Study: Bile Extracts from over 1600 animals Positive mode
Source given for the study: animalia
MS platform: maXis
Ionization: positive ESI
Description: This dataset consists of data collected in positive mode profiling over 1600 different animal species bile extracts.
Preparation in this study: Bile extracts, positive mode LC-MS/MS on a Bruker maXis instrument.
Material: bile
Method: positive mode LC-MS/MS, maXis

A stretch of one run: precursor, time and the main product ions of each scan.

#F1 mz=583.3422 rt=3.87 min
strong (>30%): 458.3240 459.3278
medium (5-30%): 440.3159 459.2849 460.3307 565.3361 566.3462 581.3116 583.3432
weak (<5%): 187.0936 203.1340 211.0835 253.1495 335.2309 354.1429 414.2642 440.2769 441.3259 458.1940 460.2964 461.1673 461.3229 547.3242 563.2889 566.0479 566.2922 569.3048 580.2731

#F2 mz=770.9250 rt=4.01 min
strong (>30%): 478.2606 496.2724 514.2823
medium (5-30%): 335.2369 336.2350 353.2433 460.2504 461.2524 479.2644 480.2580 497.2760 498.2721 515.2849
weak (<5%): 354.2495 371.2597 378.1724 462.2556 499.2795 516.2850

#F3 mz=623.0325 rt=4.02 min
strong (>30%): 477.9886 540.0074 558.0174 623.0328
medium (5-30%): 287.9457 289.9410 331.9532 333.9484 351.9589 393.9689 413.9748 415.9709 455.9889 457.9837 475.9939 541.0097 559.0200
weak (<5%): 125.9922 269.9371 274.9310 291.9401 329.9592 353.9494 373.9627 391.9752 395.9650 478.9884

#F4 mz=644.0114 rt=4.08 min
strong (>30%): 148.0594 337.2490 462.2665
medium (5-30%): 102.0566 126.0232 128.0702 130.0486 159.1209 199.1468 208.0627 213.1605 227.1426 227.1859 319.2276 319.2440 335.2382 338.2550 352.1489 355.2588 463.2669 552.2295 570.2058 570.2392 588.2359 609.3156 610.3176 627.3293 642.3284

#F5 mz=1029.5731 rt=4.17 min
strong (>30%): 462.2656 480.2755 498.2864
medium (5-30%): 337.2507 460.2521 463.2696 464.2675 478.2610 481.2795 499.2891 514.2827 516.2971
weak (<5%): 338.2547 479.2626 482.2768 496.2705 500.2892 517.3020

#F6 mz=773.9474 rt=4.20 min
strong (>30%): 462.2657 480.2755
medium (5-30%): 337.2509 463.2693 464.2671 481.2805 498.2864 499.2903 516.2967
weak (<5%): 319.2415 338.2559 482.2795 500.2883 517.2991

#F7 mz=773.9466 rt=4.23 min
strong (>30%): 462.2657 480.2757
medium (5-30%): 337.2509 463.2692 464.2676 481.2797 498.2874 499.2906 516.2984
weak (<5%): 319.2409 338.2538 482.2777 500.2878 517.3021

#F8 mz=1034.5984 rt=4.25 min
strong (>30%): 462.2657 463.2692 480.2758 498.2871
medium (5-30%): 337.2506 464.2673 481.2792 499.2903 516.2966 1031.5939
weak (<5%): 338.2557 465.2694 482.2770 500.2890 517.3018 1032.5997

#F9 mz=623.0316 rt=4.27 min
strong (>30%): 477.9893 540.0072 558.0185 623.0329
medium (5-30%): 287.9465 289.9433 290.9276 331.9524 351.9578 373.9634 393.9693 413.9764 415.9720 455.9890 457.9830 475.9935 541.0066
weak (<5%): 125.9916 269.9365 291.9361 311.9476 329.9578 333.9452 352.9433 353.9541 395.9655 478.9837 559.0249

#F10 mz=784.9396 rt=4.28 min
strong (>30%): 462.2652 480.2769 538.2793
medium (5-30%): 184.0734 337.2516 413.2669 463.2703 464.2645 481.2797 484.2472 498.2872 499.2910 502.2574 516.2958 520.2670 521.2778 539.2823 540.2806
weak (<5%): 227.1441 319.2366 338.2585 395.2548 414.2624 482.2812 503.2552 517.2989 522.2677 541.2740

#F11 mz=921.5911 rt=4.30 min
strong (>30%): 406.2914 462.2660 463.2696 480.2780
medium (5-30%): 337.2521 338.2538 353.2503 370.2733 388.2846 389.2684 407.3005 464.2687 481.2811 498.2894 499.2916 516.2998
weak (<5%): 227.1410 319.2413 335.2301 352.2585 371.2548 390.2750 406.2213 463.1986 482.2810 499.2548 500.2928 517.2953

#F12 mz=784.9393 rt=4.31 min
strong (>30%): 184.0734 462.2672 480.2781 538.2784 539.2824
medium (5-30%): 337.2493 395.2509 413.2646 463.2674 464.2701 481.2738 482.2675 498.2856 502.2589 516.2995 520.2676 521.2713 540.2796
weak (<5%): 185.0781 319.2433 338.2547 462.1432 465.2670 484.2288 484.2571 499.2962 503.2638 517.3074

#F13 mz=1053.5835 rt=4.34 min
strong (>30%): 538.2827
medium (5-30%): 462.2633 463.2748 480.2787 498.2849 499.2928 516.3013 517.2913 520.2687 538.1869 539.2834 540.2778 1053.5729
weak (<5%): 413.2668 428.2555 464.2732 481.2814 482.2881 500.2917 518.2895 541.2907 560.2552 561.2667 1031.5747 1032.6005 1033.5977 1035.5059 1051.5416

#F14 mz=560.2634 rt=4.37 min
strong (>30%): 560.2626
medium (5-30%): 462.2676 558.2510
weak (<5%): 126.0206 166.0451 197.1140 208.0480 209.1260 300.2136 319.2219 319.2445 337.2146 337.2511 377.2241 385.2397 396.2446 413.2647 436.3274 463.2485 480.2568 506.2451 513.2436 524.2485 525.2344 542.2683 554.2458 555.2455 558.3383

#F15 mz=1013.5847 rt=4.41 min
strong (>30%): 462.2654 480.2768
medium (5-30%): 337.2529 463.2680 464.2567 481.2826 498.2857 499.2892 516.2969 520.2631
weak (<5%): 126.0193 319.2310 338.2443 442.2883 460.2404 460.3131 462.1234 465.2805 478.2524 480.1547 482.2825 496.2776 498.2184 500.2927 518.3087 521.2637 538.2780 560.2585

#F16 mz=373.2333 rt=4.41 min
strong (>30%): 373.2332
medium (5-30%): 126.0178 130.0618 133.0957 142.0769 152.1178 154.1526 159.1145 161.0986 168.1803 186.0572 188.0547 197.1375 215.1401 215.1561 223.0250 245.1279 247.9374 253.1949 264.1703 272.1591 283.2453 300.0781 313.9409 317.1679 324.1095 330.1641 371.2069

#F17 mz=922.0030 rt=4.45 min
strong (>30%): 462.2684 922.0129
medium (5-30%): 105.0672 126.0076 139.0780 184.0648 208.0681 337.2025 337.2383 370.2668 413.2751 462.1982 463.2559 464.2680 480.2813 498.2549 499.2899 516.2908 520.2737 521.2836 538.2833 556.2562 560.2599
weak (<5%): 228.0969 301.1061 336.2410 531.2798 554.2438

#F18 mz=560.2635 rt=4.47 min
strong (>30%): 560.2624
medium (5-30%): 173.0963 208.0674 337.2540 355.2620 503.2595 554.2310 557.3031 557.3326 557.3881 558.2499 558.3102
weak (<5%): 95.0863 126.0226 138.0169 156.0867 243.0905 267.1028 309.2533 344.1963 411.2191 427.2812 447.3012 452.3300 525.2740 526.2045 544.3036 557.2638

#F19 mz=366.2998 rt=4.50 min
strong (>30%): 366.2969
medium (5-30%): 318.2628 346.2425
weak (<5%): 95.0879 107.0900 110.1021 143.0755 161.0219 182.1169 227.1850 230.1362 239.0731 250.1839 259.1481 279.1802 305.1655 318.1803 337.2147 347.1705 347.2578 348.2806 357.2193 364.2523

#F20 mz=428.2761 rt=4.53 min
strong (>30%): 428.2734
medium (5-30%): 137.0419 147.1097 157.1003 171.1183 175.1153 185.1312 197.1398 209.1330 227.1422 227.1797 236.1082 247.1296 251.2029 255.1786 262.0992 263.1672 292.1781 319.2379 337.2454 354.2654 410.2698 411.2542 412.2818 426.2857
weak (<5%): 95.0891 159.1245 244.1738

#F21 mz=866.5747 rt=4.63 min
strong (>30%): 459.2707 460.2762
medium (5-30%): 429.2547 430.2968
weak (<5%): 387.2075 428.2494 428.2859 431.2511 459.1378 461.2771 462.2675 538.2680 542.2686

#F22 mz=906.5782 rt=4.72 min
strong (>30%): 354.2771 464.2781
medium (5-30%): 208.0601 215.1774 337.2457 355.2752 372.2858 405.2512 408.3058 429.2925 447.3093 462.2458 465.2870 466.2779 480.2817 482.2846
weak (<5%): 126.0166 184.0750 201.1679 302.1348 338.2405 339.2604 340.2665 354.1652 373.2970 390.3037 406.2800 483.2861

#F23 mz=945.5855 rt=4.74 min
strong (>30%): 464.2798 505.3190
medium (5-30%): 339.2623 429.2961 446.2860 447.2629 447.3048 448.2932 462.2603 465.2787 466.2774 482.2937 498.2921 506.3120
weak (<5%): 201.1651 335.2359 337.2488 353.2467 371.2575 430.2937 447.2280 459.2840 480.2758 483.2668 483.3278 500.2846 507.3237 522.2679

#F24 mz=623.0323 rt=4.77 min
strong (>30%): 477.9889 540.0046 558.0170 623.0320
medium (5-30%): 289.9403 331.9551 351.9557 393.9702 413.9758 415.9730 455.9843 457.9778 475.9927 478.9851 541.0126
weak (<5%): 125.9923 269.9377 287.9488 290.9257 309.9510 333.9465 349.9600 373.9617 602.0263

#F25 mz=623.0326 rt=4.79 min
strong (>30%): 477.9905 540.0067 558.0147 623.0315
medium (5-30%): 125.9940 287.9484 289.9397 331.9547 333.9495 351.9607 393.9709 413.9753 415.9728 455.9860 457.9824 475.9948 541.0126
weak (<5%): 247.9317 269.9339 290.9299 291.9380 309.9542 352.9457 353.9511 373.9626 391.9747 416.9619 478.9864

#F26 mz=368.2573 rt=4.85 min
strong (>30%): 368.2563
medium (5-30%): 128.1468 133.1037 175.1089 210.1299 238.1613 252.1698 348.2622 349.2751 350.2436 353.2615 366.2656
weak (<5%): 140.0417 145.0949 168.0919 168.1368 185.1434 203.1521 218.0002 239.1721 253.0869 276.0915 349.2039 350.2032 366.2179

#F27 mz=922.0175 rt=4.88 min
strong (>30%): 922.0085
medium (5-30%): 347.2385 412.2866 425.2555 426.9961 462.2565 484.8272 504.3111 542.2383 544.2327 544.2722 546.2756 560.2129 580.3109 585.2006 593.2516 729.3816 789.9606
weak (<5%): 423.1516 465.2699 500.2232 885.3419

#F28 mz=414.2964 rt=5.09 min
strong (>30%): 412.2800 414.2955
medium (5-30%): 107.0811 109.0983 135.1193 161.1247 177.1281 181.9821 199.9926 218.0032 301.1320 337.2076 337.2577 339.2606 356.3012 360.7311 382.2345 394.2413 394.2727 395.2461
weak (<5%): 149.1266 159.1155 191.1278 196.2078 206.1253 213.1595 319.1724 350.2854

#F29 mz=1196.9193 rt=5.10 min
strong (>30%): 414.2973
medium (5-30%): 411.2575 413.2556 415.2617 415.3013 416.3042 432.3039
weak (<5%): 184.0623 228.1316 408.2206 412.2907 413.1956 414.1683 417.2328 433.3045 472.2327 474.2508 555.2753 560.2640 667.2845 714.3923 786.5693 805.5562 805.6257 808.5658 809.5873 942.2507 1029.1937

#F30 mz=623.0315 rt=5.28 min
strong (>30%): 477.9884 540.0084 623.0334
medium (5-30%): 289.9374 331.9476 351.9581 353.9490 373.9673 393.9679 395.9677 413.9767 415.9735 455.9837 457.9792 475.9897 478.9823 541.0076 558.0181
weak (<5%): 125.9915 204.9747 269.9373 285.9534 287.9466 291.9426 309.9507 329.9562 393.9146 557.9522

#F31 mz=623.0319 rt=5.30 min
strong (>30%): 477.9874 540.0064 558.0185 623.0352
medium (5-30%): 289.9412 290.9249 331.9502 351.9578 393.9690 395.9668 413.9745 415.9714 455.9911 457.9808 475.9903 478.9926 541.0073
weak (<5%): 269.9379 287.9456 311.9468 333.9438 353.9540 354.9422 373.9607 391.9713 416.9590 539.8771 559.0104

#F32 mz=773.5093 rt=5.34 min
strong (>30%): 648.4858 648.5093 773.5201
medium (5-30%): 105.0717 156.0846 184.0710 357.2412 381.2629 385.2388 437.2000 443.2695 462.2797 630.4893 649.5041 650.4799 755.4252 755.4966 756.5012 771.4996
weak (<5%): 183.9915 224.1267 260.0914 281.1178 289.1277 462.1657 648.3315 698.1768 771.4500

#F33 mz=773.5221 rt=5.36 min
strong (>30%): 184.0730 773.5172
medium (5-30%): 184.0412 185.0860 355.2278 385.2401 413.2569 437.1861 438.1967 443.2751 488.2510 648.5128 649.3641 649.5037 755.4521 755.5057 756.4656 756.5085 771.4542 771.5149
weak (<5%): 149.0959 293.1940 355.2768 359.2046 367.2328 386.2287 461.2715 771.4011

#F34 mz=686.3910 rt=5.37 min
strong (>30%): 337.2507 462.2601
medium (5-30%): 126.0233 174.1308 208.0638 209.1316 213.1618 227.1443 227.1743 229.1570 230.1604 241.1926 274.1191 281.2093 319.2465 320.2462 337.1945 338.2568 462.1757 463.2471 463.2765 464.2622 465.2787 480.2579 496.3318 622.0306 682.5019 683.4038

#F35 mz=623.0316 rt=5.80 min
strong (>30%): 477.9895 540.0035 558.0179 623.0328
medium (5-30%): 204.9777 274.9359 288.9352 289.9385 290.9269 311.9481 331.9515 333.9532 351.9589 353.9561 354.9387 373.9631 393.9700 395.9726 413.9772 415.9741 455.9917 475.9909 477.0052 478.9940 541.0086
weak (<5%): 287.9474 395.9492 411.9840

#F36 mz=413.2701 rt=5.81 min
strong (>30%): 130.0845 147.1075 337.2041 411.3549
medium (5-30%): 109.1055 119.0761 125.0021 135.1145 163.0172 184.0732 214.1699 227.1857 256.2568 257.1647 279.2264 301.1409 319.1938 338.2070 339.2475 341.2401 348.3222 349.3252 355.2009 359.2426 360.2138 371.1927 397.2862 411.2833

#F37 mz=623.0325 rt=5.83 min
strong (>30%): 477.9855 540.0048 558.0176 623.0312
medium (5-30%): 125.9905 289.9444 329.9559 331.9514 351.9552 393.9700 413.9775 415.9723 455.9877 457.9921 475.9914 478.9881 541.0062 559.0237
weak (<5%): 269.9396 291.9260 309.9448 349.9661 353.9549 373.9700 391.9692 395.9636 411.9812 415.9254

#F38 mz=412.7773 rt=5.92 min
strong (>30%): 337.2030
medium (5-30%): 129.1017 130.0887 163.0051 163.0194 171.0108 181.0285 184.0703 256.0490 301.1349 319.1987 323.2272 337.1382 338.2082 339.2150 341.2041 355.2111 359.2450 360.1865 410.2314 410.2968
weak (<5%): 95.0492 109.1026 112.1132 122.0580 147.1122 204.0736 316.2019

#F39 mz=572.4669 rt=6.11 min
strong (>30%): 572.4656
weak (<5%): 107.0760 161.1255 184.0743 278.8156 306.1269 361.1716 381.2420 413.3502 445.2537 570.3979 570.4495

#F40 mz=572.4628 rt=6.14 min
strong (>30%): 572.4655
weak (<5%): 95.0469 104.1098 131.0495 184.0668 209.1297 220.9188 243.0375 278.0888 345.2050 351.2213 363.1855 365.1310 381.1303 381.3150 410.2751 554.4632 555.2632 556.3076 570.3469

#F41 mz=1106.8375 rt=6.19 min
strong (>30%): 749.5115 808.5862 809.5912
medium (5-30%): 146.9799 184.0684 603.5383 625.5089 626.5278 750.5094 782.5579 783.5625 810.5868
weak (<5%): 162.0733 181.0243 323.2368 462.2644 524.3194 604.5493 625.4484 626.4828 627.5142 666.7524 749.2261 751.5089 782.6207 808.3036 809.3881 1028.7350

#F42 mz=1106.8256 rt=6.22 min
strong (>30%): 808.5844 809.5888
medium (5-30%): 146.9815 625.5159 626.5258 749.5115 750.4949 810.5901
weak (<5%): 184.0718 603.5303 627.5178 749.4194 751.5263 782.5810 783.5702 808.4296 809.4519 811.6007

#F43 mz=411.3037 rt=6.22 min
strong (>30%): 337.2021 411.3070
medium (5-30%): 125.0025 130.0882 136.9996 163.0156 184.0692 216.9723 319.1904 338.1934 338.2146 340.2013 341.2261 343.2174 344.2321 355.2149 356.2143 359.2480 360.2159 361.2372 409.2957
weak (<5%): 181.0114 211.1309 213.1137 338.0992 341.1885 355.1775 359.2092

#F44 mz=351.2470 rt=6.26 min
strong (>30%): 351.2491
medium (5-30%): 108.0892 139.1155 255.1750 349.2399 349.3231

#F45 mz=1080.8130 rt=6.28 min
strong (>30%): 723.4924 782.5695 783.5692
medium (5-30%): 146.9810 184.0750 599.5034 600.5114 724.5014 780.5445 781.5557 784.5720 808.5618
weak (<5%): 164.9985 467.2437 577.5056 578.5186 601.5123 721.4702 722.4431 722.4896 725.4941 778.4966 782.3942 783.2562 783.3685 785.5771 808.5100 809.5898

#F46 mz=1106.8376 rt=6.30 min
strong (>30%): 808.5837 809.5855
medium (5-30%): 146.9819 625.5162 626.5199 749.5126 750.5170 782.5764 810.5906
weak (<5%): 184.0753 627.4971 723.4956 780.5505 783.5060 783.5658 810.4894 811.6011

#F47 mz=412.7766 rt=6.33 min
strong (>30%): 337.2032 355.2161
medium (5-30%): 124.9963 162.9948 163.0165 181.0229 184.0753 216.9713 301.1342 319.1933 320.2018 337.1337 338.2027 341.2412 343.2269 356.2152 359.2379 360.2232 410.2649 411.2719
weak (<5%): 123.1185 135.0006 147.1190 164.0226 224.1104 340.1986 386.2259 394.2755

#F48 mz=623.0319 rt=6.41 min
strong (>30%): 477.9902 540.0038 558.0196 623.0320
medium (5-30%): 125.9923 184.0733 274.9354 289.9410 290.9338 329.9645 331.9539 349.9661 351.9605 373.9648 393.9666 413.9790 415.9727 455.9848 456.9952 457.9750 475.9956 478.9817 493.9994 540.9966
weak (<5%): 245.9381 269.9334 395.9757 411.9842

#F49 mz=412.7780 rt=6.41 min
strong (>30%): 337.2024
medium (5-30%): 130.0509 163.0158 181.0228 184.0705 319.1893 338.2071 339.2043 355.2003 392.2600 410.2652 411.0982
weak (<5%): 129.0641 134.9985 147.0668 207.0745 258.0300 282.2025 301.1415 320.1588 340.2270 341.2351 359.2109 360.2096 365.2478 393.2536 394.3038 411.2447

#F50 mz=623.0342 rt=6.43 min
strong (>30%): 477.9884 540.0085 623.0327
medium (5-30%): 125.9923 204.9706 269.9300 289.9341 329.9572 331.9535 351.9652 373.9596 393.9700 395.9665 411.9864 413.9747 415.9733 455.9868 457.9855 475.9925 478.9861 541.0060 558.0151 559.0212
weak (<5%): 184.0693 290.9214 311.9480 416.9630 435.9764

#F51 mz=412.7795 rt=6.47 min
strong (>30%): 337.2035
medium (5-30%): 124.9999 163.0129 181.0258 189.0154 216.9789 301.1424 319.1683 319.1984 338.2081 341.1983 341.2393 355.2136 359.2416 411.2533
weak (<5%): 130.0537 209.1186 216.9535 249.2233 309.2593 320.1928 337.0955 339.2153 341.1614 356.2168 357.2218 360.2030 360.2361
